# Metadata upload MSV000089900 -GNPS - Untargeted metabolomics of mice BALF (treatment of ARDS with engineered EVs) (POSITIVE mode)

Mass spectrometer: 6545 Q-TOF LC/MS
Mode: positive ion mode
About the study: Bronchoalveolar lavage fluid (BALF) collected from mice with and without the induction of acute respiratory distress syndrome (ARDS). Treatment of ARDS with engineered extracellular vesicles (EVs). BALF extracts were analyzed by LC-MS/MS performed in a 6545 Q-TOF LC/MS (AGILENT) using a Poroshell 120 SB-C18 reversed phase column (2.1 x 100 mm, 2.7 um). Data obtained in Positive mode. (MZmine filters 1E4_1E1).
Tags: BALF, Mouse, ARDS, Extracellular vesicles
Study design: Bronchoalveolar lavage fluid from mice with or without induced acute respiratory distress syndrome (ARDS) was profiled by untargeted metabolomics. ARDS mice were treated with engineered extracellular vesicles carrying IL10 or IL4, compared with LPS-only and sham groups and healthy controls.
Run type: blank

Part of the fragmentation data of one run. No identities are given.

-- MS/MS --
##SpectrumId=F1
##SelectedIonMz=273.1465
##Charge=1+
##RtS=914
56.9654 (541)
84.9592 (198)
90.9790 (625)
93.0695 (802)
95.0848 (203)
159.0759 (222)
159.1110 (248)
166.9413 (330)
177.1606 (502)
183.0753 (157)
210.1921 (385)
213.1192 (447)
217.1294 (219)
234.0724 (714)
236.9385 (343)
240.9198 (438)
255.0936 (999)
255.2413 (508)

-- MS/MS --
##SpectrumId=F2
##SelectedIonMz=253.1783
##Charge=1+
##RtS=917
74.0703 (689)
127.1147 (363)
127.1364 (42)
137.1297 (240)
151.1292 (304)
152.1058 (162)
152.1318 (45)
165.0555 (999)
174.9543 (163)
188.9441 (67)
189.1636 (35)
190.0992 (32)
190.9773 (399)
208.1394 (91)
220.9272 (103)
221.1181 (358)
235.0488 (348)
235.1335 (112)

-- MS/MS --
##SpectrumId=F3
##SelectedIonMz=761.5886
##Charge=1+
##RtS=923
60.0797 (18)
61.0833 (29)
69.0707 (36)
85.1022 (27)
86.0961 (34)
184.0737 (999)
184.1397 (13)
185.0782 (149)
186.0773 (67)
216.9262 (22)
284.1202 (14)
313.2701 (14)
506.2155 (16)
677.3469 (19)
697.0135 (12)
705.6211 (26)
731.3387 (25)
761.5840 (112)

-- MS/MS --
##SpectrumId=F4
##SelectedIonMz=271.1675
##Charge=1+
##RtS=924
103.0730 (108)
123.0374 (502)
133.0977 (122)
142.0986 (301)
149.1320 (839)
149.1970 (40)
188.9757 (294)
193.1026 (351)
193.9322 (94)
201.0096 (659)
206.9047 (279)
218.9747 (286)
220.9684 (66)
221.9506 (205)
224.1546 (80)
225.0773 (264)
254.1047 (125)
271.1642 (999)

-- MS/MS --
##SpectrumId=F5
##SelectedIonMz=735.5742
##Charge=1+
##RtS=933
86.0978 (37)
87.1013 (10)
104.1030 (11)
184.0743 (999)
184.1374 (13)
185.0765 (185)
735.5723 (102)

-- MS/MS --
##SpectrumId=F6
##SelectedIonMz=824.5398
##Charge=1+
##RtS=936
86.0961 (118)
95.0855 (38)
146.9809 (190)
266.0255 (39)
324.1536 (32)
337.2581 (40)
368.0868 (44)
478.3333 (47)
504.3465 (83)
551.5018 (37)
567.2945 (49)
573.4859 (121)
573.5468 (32)
618.2240 (37)
673.0203 (66)
697.4796 (345)
756.5502 (999)
757.5581 (37)

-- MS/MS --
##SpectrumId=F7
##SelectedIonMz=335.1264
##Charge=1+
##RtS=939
55.0546 (46)
84.9600 (71)
90.9755 (53)
91.0547 (90)
160.9921 (21)
161.1261 (24)
173.0591 (38)
175.0531 (10)
175.0713 (10)
197.0242 (24)
210.9222 (7)
277.1809 (34)
286.2631 (6)
317.0229 (26)
317.0451 (9)
335.1248 (999)

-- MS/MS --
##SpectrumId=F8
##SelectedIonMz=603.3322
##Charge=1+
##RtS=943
58.0627 (74)
104.1052 (24)
290.2139 (23)
291.1326 (25)
291.1948 (258)
291.2279 (505)
292.2319 (48)
301.1363 (42)
325.2765 (26)
335.1264 (999)
337.1308 (31)
371.1625 (44)
388.2401 (32)
468.9584 (26)
478.3288 (54)
501.3078 (24)
530.2826 (37)
580.1157 (43)

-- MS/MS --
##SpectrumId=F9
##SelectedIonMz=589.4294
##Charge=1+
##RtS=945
71.0850 (35)
80.0550 (35)
104.1037 (18)
108.0838 (40)
277.2092 (18)
289.1542 (24)
301.1313 (17)
307.1676 (22)
313.2735 (20)
314.2780 (27)
319.1582 (17)
335.1269 (108)
371.1564 (22)
371.2070 (35)
409.7539 (26)
509.1783 (28)
543.9738 (17)
589.4304 (999)

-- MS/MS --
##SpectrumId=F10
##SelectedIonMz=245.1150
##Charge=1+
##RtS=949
62.0603 (999)
97.0976 (493)
137.0596 (93)
141.9681 (34)
152.9991 (109)
167.0199 (114)
176.9570 (50)
176.9950 (515)
180.9521 (291)
181.0521 (697)
181.1068 (325)
181.1765 (760)
183.0141 (431)
185.0258 (384)
213.0317 (236)
226.9034 (355)
226.9364 (38)
245.1118 (166)

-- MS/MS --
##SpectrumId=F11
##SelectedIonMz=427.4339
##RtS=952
339.3485 (79)
339.9301 (9)
340.3414 (25)
353.3228 (17)
368.3877 (16)
378.2613 (12)
379.0005 (44)
391.2072 (21)
393.0177 (23)
394.9259 (14)
395.0172 (11)
395.4069 (126)
396.0111 (10)
396.1981 (10)
409.1726 (12)
409.9348 (10)
411.7598 (21)
427.4344 (999)

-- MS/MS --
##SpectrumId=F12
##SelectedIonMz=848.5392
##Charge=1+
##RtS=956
86.0976 (101)
89.0622 (76)
110.0724 (33)
177.1155 (40)
184.0738 (64)
223.1568 (32)
364.2860 (34)
441.2402 (36)
478.3261 (64)
503.1797 (32)
512.7907 (53)
553.7612 (44)
597.4864 (211)
667.7709 (32)
721.4813 (271)
722.4920 (32)
780.5534 (999)
781.5464 (49)

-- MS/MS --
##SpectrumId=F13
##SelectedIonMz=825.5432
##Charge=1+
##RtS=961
71.0755 (37)
72.0799 (44)
121.1034 (40)
146.9812 (112)
228.0001 (37)
413.9450 (77)
477.3175 (29)
478.3281 (77)
505.3513 (47)
552.5089 (47)
574.4962 (102)
575.2762 (55)
697.4844 (54)
698.4806 (189)
708.9005 (36)
756.5566 (93)
757.5544 (999)
805.4970 (39)

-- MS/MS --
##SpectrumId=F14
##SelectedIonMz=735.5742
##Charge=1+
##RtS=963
177.1121 (11)
184.0746 (999)
185.0774 (132)
496.3372 (13)
735.5756 (102)

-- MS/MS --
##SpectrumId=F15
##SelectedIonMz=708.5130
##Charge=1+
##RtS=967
102.0684 (287)
159.1055 (122)
166.0643 (277)
184.0747 (736)
185.0762 (504)
186.0770 (107)
216.9241 (117)
376.0208 (135)
439.2037 (190)
477.3207 (159)
495.2646 (415)
524.1761 (203)
551.3299 (411)
607.3937 (999)
608.3967 (151)
633.2007 (145)
663.4564 (913)
664.4608 (111)

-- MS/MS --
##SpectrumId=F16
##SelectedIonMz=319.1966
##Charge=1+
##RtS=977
84.9613 (32)
95.0839 (68)
159.0627 (26)
159.1115 (29)
169.1060 (41)
201.0920 (12)
210.8770 (19)
237.1258 (8)
237.7744 (34)
250.9294 (12)
256.9982 (145)
257.0276 (15)
258.1759 (14)
264.9201 (18)
283.2823 (16)
287.0044 (114)
319.1961 (999)

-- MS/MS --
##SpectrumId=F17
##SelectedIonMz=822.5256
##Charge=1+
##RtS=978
86.0966 (106)
87.1000 (94)
146.9811 (179)
184.0704 (124)
240.0951 (73)
314.2751 (72)
318.1282 (82)
476.3228 (84)
478.3485 (74)
502.3290 (110)
551.5002 (90)
571.4631 (244)
695.4638 (543)
754.5365 (999)
755.5247 (63)
763.5297 (61)
763.5587 (62)
804.9960 (73)

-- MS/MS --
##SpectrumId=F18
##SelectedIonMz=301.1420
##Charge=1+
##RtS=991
55.0564 (137)
57.0703 (150)
67.0548 (149)
79.1151 (127)
79.8867 (95)
86.0945 (567)
125.0572 (818)
148.1205 (163)
149.1300 (285)
201.9255 (234)
261.0819 (25)
269.9513 (883)
270.0235 (45)
295.8237 (45)
301.1444 (999)

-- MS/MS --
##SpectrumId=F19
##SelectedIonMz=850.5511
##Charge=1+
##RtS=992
86.0952 (176)
121.1010 (74)
146.9803 (158)
155.1808 (43)
221.0866 (60)
224.1238 (41)
228.0843 (50)
323.0198 (47)
355.0693 (85)
453.4816 (47)
539.0019 (42)
562.2487 (52)
597.5078 (44)
599.4982 (134)
723.4863 (227)
782.5649 (999)
783.5762 (47)
850.5455 (88)

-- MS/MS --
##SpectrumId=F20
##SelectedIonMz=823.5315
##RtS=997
184.0716 (11)
337.2330 (11)
502.3303 (22)
539.7033 (67)
549.4896 (8)
641.1693 (12)
671.6472 (24)
755.5330 (16)
756.5444 (51)
756.6216 (14)
777.5086 (13)
778.4719 (17)
787.7427 (6)
800.3937 (19)
804.9621 (32)
819.2044 (15)
820.1642 (29)
823.5302 (999)

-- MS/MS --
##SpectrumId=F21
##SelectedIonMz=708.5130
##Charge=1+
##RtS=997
57.0716 (41)
165.1258 (42)
184.0732 (307)
185.0782 (84)
216.9205 (43)
336.1875 (84)
357.3325 (51)
358.7781 (51)
439.2050 (71)
495.2633 (106)
551.3300 (633)
607.3925 (606)
607.7632 (35)
608.3950 (80)
635.8141 (51)
663.4532 (999)
664.4524 (90)
708.5124 (167)

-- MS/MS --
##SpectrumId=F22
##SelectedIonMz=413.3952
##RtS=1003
71.0865 (13)
184.2067 (9)
315.1595 (24)
317.1580 (7)
334.3279 (5)
339.3426 (9)
368.2713 (6)
379.1013 (6)
380.9171 (12)
381.1039 (11)
381.1692 (13)
395.4003 (23)
397.7480 (23)
413.3946 (999)

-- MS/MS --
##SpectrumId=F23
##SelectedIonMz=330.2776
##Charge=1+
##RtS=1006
80.0482 (241)
85.1016 (999)
93.0689 (859)
113.0591 (148)
141.1257 (572)
175.1432 (437)
181.0654 (391)
202.9157 (121)
215.9992 (155)
262.9019 (402)
280.1184 (649)
298.1973 (152)
313.2164 (995)

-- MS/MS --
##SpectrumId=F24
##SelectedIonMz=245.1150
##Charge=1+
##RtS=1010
73.0256 (505)
95.0277 (867)
95.0839 (541)
98.1022 (364)
108.9047 (76)
127.0044 (178)
141.0891 (76)
153.0072 (121)
167.0183 (27)
181.9109 (390)
183.0126 (999)
183.0835 (27)
245.1113 (568)

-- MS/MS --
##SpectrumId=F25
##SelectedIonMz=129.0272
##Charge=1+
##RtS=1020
68.9818 (397)
76.9967 (27)
79.0132 (233)
83.0151 (45)
84.9596 (59)
85.0163 (55)
94.9899 (69)
96.8967 (67)
97.0041 (999)
97.0392 (16)
107.0077 (62)
109.0244 (224)

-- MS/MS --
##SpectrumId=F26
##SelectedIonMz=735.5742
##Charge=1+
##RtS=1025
60.0786 (14)
71.0847 (13)
86.0966 (19)
125.0009 (11)
184.0745 (999)
184.1256 (25)
184.1415 (23)
185.0764 (133)
496.3440 (17)
735.5736 (121)

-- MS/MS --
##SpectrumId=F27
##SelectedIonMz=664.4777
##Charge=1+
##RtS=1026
57.0708 (68)
291.1925 (18)
340.2911 (28)
383.1417 (22)
384.1451 (47)
398.7609 (41)
440.2085 (30)
495.2685 (67)
496.2693 (267)
498.3848 (42)
549.4465 (22)
551.3275 (122)
552.3331 (356)
553.3988 (16)
574.1251 (18)
607.3864 (51)
608.3955 (283)
664.4844 (999)

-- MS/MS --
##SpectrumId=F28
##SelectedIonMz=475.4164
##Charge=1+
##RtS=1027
57.0702 (92)
85.0979 (28)
86.0971 (33)
107.0494 (999)
108.0528 (24)
125.1307 (23)
149.0590 (460)
155.1796 (36)
163.1125 (202)
175.0954 (33)
205.1256 (58)
331.1951 (23)
347.1732 (104)
367.9935 (25)
394.0200 (69)
403.2419 (112)
415.2870 (44)
424.8314 (25)

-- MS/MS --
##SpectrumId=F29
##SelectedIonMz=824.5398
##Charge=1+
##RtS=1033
85.1041 (28)
86.0964 (28)
90.9758 (61)
117.9749 (33)
146.9813 (184)
184.0749 (40)
266.9668 (46)
397.2369 (30)
551.5001 (64)
573.4826 (154)
679.8253 (48)
697.4788 (413)
698.4852 (23)
756.5497 (999)
757.1945 (26)
757.5557 (110)
781.5341 (29)
805.5360 (27)

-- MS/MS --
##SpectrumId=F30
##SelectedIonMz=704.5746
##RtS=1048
124.9959 (17)
184.0722 (140)
185.0779 (13)
341.3550 (24)
363.3367 (98)
364.3117 (26)
364.3361 (52)
365.3313 (11)
430.0823 (13)
574.4952 (31)
591.4150 (9)
620.0215 (7)
644.3217 (19)
672.1173 (10)
682.8353 (13)
688.1693 (14)
704.5790 (999)

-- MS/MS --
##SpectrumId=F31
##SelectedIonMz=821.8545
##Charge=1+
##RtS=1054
86.0974 (68)
95.0849 (50)
146.9824 (94)
184.0739 (263)
214.2525 (53)
341.3542 (920)
342.3535 (183)
343.3636 (59)
363.3354 (89)
430.2549 (48)
478.3244 (49)
479.4844 (46)
480.4958 (79)
481.2828 (374)
481.5105 (999)
482.2910 (68)
754.5294 (252)
804.5421 (59)

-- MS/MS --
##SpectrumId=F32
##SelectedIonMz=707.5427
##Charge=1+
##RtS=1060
56.0485 (14)
86.0961 (47)
104.1083 (15)
126.0064 (12)
184.0401 (11)
184.0744 (999)
184.1249 (10)
185.0789 (234)
236.1004 (13)
282.2596 (10)
311.2563 (12)
410.1438 (13)
579.4791 (23)
630.6677 (21)
663.4484 (19)
707.5355 (118)

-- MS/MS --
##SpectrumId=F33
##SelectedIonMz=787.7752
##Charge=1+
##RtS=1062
86.0940 (21)
104.1059 (15)
184.0738 (893)
185.0761 (51)
312.2915 (13)
391.0907 (13)
391.3668 (999)
391.4474 (14)
392.3629 (23)
419.3979 (748)
420.4030 (25)
478.3339 (16)
478.3651 (12)
546.4529 (12)
550.3301 (28)
599.5018 (14)
647.5021 (12)
700.6214 (13)

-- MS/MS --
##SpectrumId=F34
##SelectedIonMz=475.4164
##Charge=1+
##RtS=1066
57.0682 (70)
71.0834 (129)
80.0499 (52)
85.1013 (50)
107.0489 (999)
108.0522 (76)
108.0785 (38)
121.0632 (41)
149.0607 (419)
163.1119 (207)
167.0669 (37)
240.9503 (34)
295.1917 (34)
347.9797 (33)
351.9694 (35)
394.0165 (32)
397.4103 (35)
403.2373 (39)

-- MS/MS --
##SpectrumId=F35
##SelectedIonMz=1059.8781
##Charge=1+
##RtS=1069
104.1062 (19)
186.2203 (46)
396.3603 (14)
397.4157 (950)
398.4182 (125)
419.3958 (18)
523.4625 (13)
607.3830 (37)
608.3873 (33)
663.4813 (999)
664.4847 (139)
691.5123 (112)
739.0146 (40)
765.5596 (20)
794.5770 (13)
822.5195 (14)
928.4991 (18)
1010.4767 (14)

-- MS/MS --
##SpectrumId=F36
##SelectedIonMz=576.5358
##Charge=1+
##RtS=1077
55.0531 (328)
67.0532 (999)
81.0697 (262)
90.9757 (703)
96.0891 (402)
104.1038 (390)
135.1193 (294)
149.0530 (483)
155.1398 (285)
162.1360 (531)
196.9820 (469)
221.1477 (691)
239.2342 (558)
298.9852 (286)
344.1918 (378)
478.3320 (374)
512.8112 (322)
574.4084 (267)

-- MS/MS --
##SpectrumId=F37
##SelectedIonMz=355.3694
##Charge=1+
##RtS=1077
57.0696 (518)
86.9901 (103)
130.9979 (122)
139.0116 (66)
139.0936 (143)
173.0501 (149)
183.0692 (432)
246.8723 (63)
253.0233 (153)
273.9917 (150)
288.9437 (151)
289.9011 (72)
290.8954 (36)
300.3657 (52)
305.9392 (82)
309.2068 (72)
323.2261 (999)
337.9695 (149)

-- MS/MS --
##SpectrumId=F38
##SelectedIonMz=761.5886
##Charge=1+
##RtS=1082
86.0952 (53)
104.1062 (12)
160.0951 (11)
184.0736 (999)
185.0788 (105)
186.0770 (24)
313.2700 (12)
332.2928 (33)
431.1887 (37)
449.1953 (17)
453.4760 (16)
479.3279 (14)
483.2677 (14)
551.4946 (38)
552.5094 (16)
640.2753 (14)
705.4327 (15)
761.5906 (153)

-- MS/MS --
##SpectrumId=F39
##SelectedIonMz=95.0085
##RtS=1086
63.9877 (97)
65.0035 (148)
65.0333 (7)
67.0530 (80)
67.0690 (14)
75.0011 (56)
79.9455 (22)
81.9662 (25)
85.9918 (184)
86.0292 (9)
95.0090 (999)

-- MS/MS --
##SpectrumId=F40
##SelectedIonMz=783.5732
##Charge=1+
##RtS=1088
86.0961 (130)
118.0854 (45)
146.9837 (71)
184.0732 (999)
185.0771 (226)
327.1561 (51)
401.2926 (40)
439.2193 (30)
476.2525 (58)
549.1804 (30)
592.2600 (20)
599.4975 (29)
600.5095 (86)
601.5077 (40)
654.8858 (20)
665.5870 (50)
724.4966 (70)
783.5723 (353)

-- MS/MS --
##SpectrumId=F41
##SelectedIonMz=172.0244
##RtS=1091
64.9777 (77)
84.9595 (66)
85.9450 (23)
106.9570 (82)
109.9583 (22)
125.9612 (40)
127.9529 (37)
138.9641 (49)
146.9393 (35)
146.9594 (140)
154.0323 (107)
154.9863 (49)
155.9331 (15)
155.9629 (108)
172.0242 (999)

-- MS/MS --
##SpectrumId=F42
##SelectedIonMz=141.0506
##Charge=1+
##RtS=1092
63.9277 (24)
64.9352 (21)
76.9273 (542)
77.0034 (220)
77.0394 (18)
79.0133 (999)
83.0557 (52)
84.9612 (57)
89.0145 (44)
96.9273 (78)
96.9623 (85)
107.0071 (93)
107.0265 (14)
109.0230 (687)
109.1011 (99)
116.0982 (12)
122.9452 (19)
138.9433 (32)

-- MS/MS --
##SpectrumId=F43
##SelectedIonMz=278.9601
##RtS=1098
64.9831 (134)
84.9560 (46)
214.9185 (344)
224.9052 (50)
234.9496 (68)
246.8632 (83)
246.8916 (46)
246.9435 (270)
247.0059 (70)
247.0469 (72)
250.8927 (126)
253.9097 (71)
253.9377 (88)
260.8583 (66)
260.9189 (74)
260.9488 (182)
260.9658 (129)
278.9611 (999)

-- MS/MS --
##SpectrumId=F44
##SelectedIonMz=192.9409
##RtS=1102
61.0017 (89)
84.9603 (361)
84.9945 (12)
127.9534 (30)
129.0006 (53)
129.9573 (63)
160.0285 (11)
160.9506 (134)
160.9843 (234)
161.0229 (349)
161.0809 (10)
162.9883 (73)
174.9543 (81)
175.0083 (28)
176.9663 (16)
177.1517 (27)
188.9319 (23)
192.9404 (999)

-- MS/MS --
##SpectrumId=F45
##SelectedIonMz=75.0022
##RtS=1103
56.0411 (10)
65.9772 (128)
66.4734 (308)
66.5038 (16)
66.7470 (21)
75.0029 (999)

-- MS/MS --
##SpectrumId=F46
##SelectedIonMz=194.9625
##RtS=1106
84.9595 (215)
117.0126 (14)
130.9626 (239)
148.9545 (82)
148.9979 (85)
151.0378 (138)
151.1049 (9)
162.9493 (45)
162.9882 (79)
169.9519 (150)
176.9549 (416)
177.0009 (17)
177.0294 (391)
178.9218 (117)
185.9543 (147)
186.9405 (12)
194.9618 (999)

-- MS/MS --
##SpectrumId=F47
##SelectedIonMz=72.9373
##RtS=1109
50.4896 (157)
60.9850 (212)
63.4894 (402)
63.5254 (29)
67.9716 (36)
68.1111 (17)
72.9380 (999)

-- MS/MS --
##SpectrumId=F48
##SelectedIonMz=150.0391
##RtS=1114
75.0038 (49)
84.9606 (105)
87.9615 (135)
99.9602 (151)
102.9477 (532)
103.9577 (55)
104.9625 (298)
105.9641 (48)
116.9854 (335)
117.9712 (999)
117.9889 (484)
119.0067 (102)
119.9489 (118)
119.9875 (959)
131.9627 (35)
132.0298 (401)
134.9410 (68)
150.0397 (773)

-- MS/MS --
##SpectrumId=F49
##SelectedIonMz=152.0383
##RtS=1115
87.9837 (204)
88.0034 (28)
88.9514 (56)
89.9219 (20)
110.1010 (37)
119.9818 (141)
119.9963 (81)
120.9768 (79)
120.9978 (17)
122.9669 (32)
129.9336 (16)
132.0261 (100)
132.0379 (43)
134.0329 (191)
134.9602 (95)
135.0211 (135)
135.9751 (50)
152.0384 (999)

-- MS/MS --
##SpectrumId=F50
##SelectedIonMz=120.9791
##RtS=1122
56.9417 (29)
61.0413 (33)
72.9357 (26)
84.9592 (82)
86.9487 (30)
88.9525 (999)
89.0182 (32)
90.9921 (13)
92.9278 (11)
92.9385 (23)
92.9867 (36)
93.0139 (151)
102.9700 (90)
103.0133 (16)
111.9535 (49)
120.9777 (251)

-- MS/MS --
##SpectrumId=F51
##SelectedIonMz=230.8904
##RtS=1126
84.9602 (47)
157.0964 (13)
173.2232 (17)
186.8976 (87)
198.9086 (112)
198.9409 (523)
198.9812 (71)
199.0194 (99)
202.9341 (30)
202.9776 (25)
205.9153 (30)
211.8952 (156)
211.9415 (9)
212.9551 (49)
213.0019 (104)
216.9484 (58)
221.9142 (91)
230.8905 (999)

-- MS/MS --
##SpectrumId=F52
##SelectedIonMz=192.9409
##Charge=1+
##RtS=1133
84.9605 (999)
88.0467 (96)
93.0120 (81)
104.9937 (119)
116.9616 (81)
126.9611 (133)
128.9656 (236)
131.0091 (128)
139.9138 (66)
146.9735 (65)
153.9373 (112)
160.9841 (75)
161.0181 (153)
172.9338 (67)
174.8842 (111)
174.9712 (142)
175.0028 (98)
175.1166 (82)

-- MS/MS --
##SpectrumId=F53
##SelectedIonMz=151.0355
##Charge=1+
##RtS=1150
60.9871 (97)
64.9516 (96)
68.9807 (102)
75.0024 (153)
77.0030 (157)
84.9574 (366)
86.9652 (139)
88.9680 (142)
88.9982 (439)
100.9330 (198)
101.0089 (95)
103.0138 (999)
104.9960 (121)
109.9378 (170)
118.9206 (111)
119.0120 (122)
132.9065 (99)
133.0241 (139)

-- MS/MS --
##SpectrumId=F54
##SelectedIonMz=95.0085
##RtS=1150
75.0041 (45)
76.9972 (145)
77.0247 (6)
92.1293 (12)
92.9917 (156)
95.0086 (999)

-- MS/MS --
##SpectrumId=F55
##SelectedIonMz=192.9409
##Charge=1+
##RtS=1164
71.0685 (99)
84.9602 (999)
85.0140 (125)
98.9806 (91)
112.9689 (60)
114.9591 (58)
118.9091 (85)
128.9646 (223)
139.9281 (87)
144.9203 (106)
146.9584 (76)
147.0016 (126)
156.9742 (54)
160.9574 (63)
160.9847 (204)
174.9382 (95)
174.9695 (157)
192.9391 (156)

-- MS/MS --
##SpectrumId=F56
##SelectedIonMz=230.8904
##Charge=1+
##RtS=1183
84.9605 (999)
112.8966 (50)
122.9744 (59)
134.9415 (190)
154.9284 (353)
154.9496 (460)
156.8840 (99)
156.9622 (246)
180.9690 (59)
182.9349 (228)
186.9000 (268)
192.9282 (108)
194.9035 (131)
194.9362 (55)
195.0001 (47)
198.9348 (359)
198.9574 (116)
212.9445 (396)

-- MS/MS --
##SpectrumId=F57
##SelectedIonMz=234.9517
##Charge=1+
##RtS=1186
83.0641 (51)
86.9559 (126)
142.9116 (308)
142.9465 (16)
154.9269 (270)
157.9332 (210)
168.9595 (91)
168.9790 (316)
170.9329 (147)
177.8977 (422)
177.9708 (21)
178.9416 (236)
184.8849 (217)
188.9418 (144)
198.8901 (70)
198.9329 (999)
216.9398 (469)

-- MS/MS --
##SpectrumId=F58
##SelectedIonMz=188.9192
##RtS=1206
144.9290 (79)
152.9783 (78)
156.8904 (56)
156.9703 (24)
165.9473 (76)
170.9199 (13)
170.9894 (999)
171.0574 (13)
179.9341 (21)
188.9195 (233)

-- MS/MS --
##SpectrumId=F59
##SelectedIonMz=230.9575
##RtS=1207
84.9577 (225)
152.8743 (24)
184.9365 (194)
184.9647 (26)
186.8962 (323)
198.9109 (207)
198.9402 (999)
198.9880 (416)
212.9472 (317)
213.0114 (502)
221.9072 (182)
230.9559 (405)

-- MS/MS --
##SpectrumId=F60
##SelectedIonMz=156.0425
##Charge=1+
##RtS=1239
78.9854 (403)
79.0070 (22)
82.9469 (105)
85.9648 (53)
89.9702 (278)
96.0141 (168)
100.9531 (25)
107.9559 (369)
110.0681 (366)
111.0450 (616)
111.0688 (121)
112.0524 (999)
112.1034 (22)
118.9199 (216)
118.9613 (127)
132.9238 (481)
156.0424 (487)
